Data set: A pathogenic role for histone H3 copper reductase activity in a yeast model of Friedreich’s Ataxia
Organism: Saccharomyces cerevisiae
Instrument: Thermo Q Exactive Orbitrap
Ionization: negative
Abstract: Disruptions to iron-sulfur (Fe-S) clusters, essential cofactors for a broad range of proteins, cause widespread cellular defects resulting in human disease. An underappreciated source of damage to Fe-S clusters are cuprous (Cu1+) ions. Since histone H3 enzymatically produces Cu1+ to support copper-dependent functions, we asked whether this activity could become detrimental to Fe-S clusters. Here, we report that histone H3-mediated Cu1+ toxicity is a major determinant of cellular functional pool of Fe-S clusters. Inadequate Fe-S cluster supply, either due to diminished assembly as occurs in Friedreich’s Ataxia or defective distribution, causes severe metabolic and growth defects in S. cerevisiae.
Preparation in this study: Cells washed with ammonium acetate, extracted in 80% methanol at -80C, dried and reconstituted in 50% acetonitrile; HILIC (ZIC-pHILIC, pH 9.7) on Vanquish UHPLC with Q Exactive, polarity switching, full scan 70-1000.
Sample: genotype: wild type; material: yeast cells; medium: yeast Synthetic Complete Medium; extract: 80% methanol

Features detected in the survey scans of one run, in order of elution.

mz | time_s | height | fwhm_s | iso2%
80.9636 | 508 | 2.8e5 | 43 | -
344.0374 | 510 | 1.5e6 | 12 | -
378.0695 | 510 | 4.9e5 | 12 | -
268.0852 | 510 | 4.7e5 | 12 | -
130.0494 | 510 | 3.9e5 | 49 | -
192.9893 | 510 | 3.3e5 | 31 | -
306.0486 | 510 | 3.0e5 | 12 | -
215.0663 | 510 | 1.6e5 | 15 | -
320.9861 | 513 | 1.0e6 | 12 | -
131.9843 | 513 | 6.9e5 | 15 | -
648.1911 | 513 | 4.7e5 | 17 | -
322.9814 | 513 | 2.9e5 | 12 | -
184.0368 | 513 | 2.9e5 | 12 | -
256.2355 | 513 | 2.0e5 | 125 | -
86.0232 | 513 | 1.8e5 | 20 | -
115.0579 | 513 | 1.3e5 | 61 | -
323.0542 | 516 | 1.2e6 | 12 | -
243.0977 | 516 | 9.4e5 | 17 | -
384.1135 | 516 | 9.3e5 | 15 | -
202.0345 | 516 | 8.2e5 | 15 | -
362.0483 | 516 | 7.5e5 | 12 | -
204.0500 | 516 | 7.0e5 | 17 | -
249.9837 | 516 | 5.3e5 | 12 | -
368.1184 | 516 | 4.7e5 | 15 | -
154.0108 | 516 | 4.1e5 | 12 | -
558.0623 | 516 | 3.8e5 | 15 | -
379.9721 | 516 | 3.6e5 | 12 | -
343.0181 | 516 | 2.7e5 | 23 | -
374.1554 | 516 | 2.7e5 | 15 | -
290.0874 | 516 | 1.3e5 | 15 | -
88.0025 | 516 | 9.9e4 | 55 | -
189.0392 | 519 | 1.4e6 | 14 | -
145.0127 | 519 | 1.2e6 | 17 | -
248.0767 | 519 | 8.8e5 | 15 | -
532.1324 | 519 | 6.4e5 | 11 | -
431.1290 | 519 | 5.5e5 | 9 | -
302.0096 | 519 | 4.8e5 | 14 | -
278.0806 | 519 | 1.9e5 | 11 | -
112.0552 | 519 | 1.8e5 | 11 | -
209.5494 | 519 | 1.7e5 | 20 | -
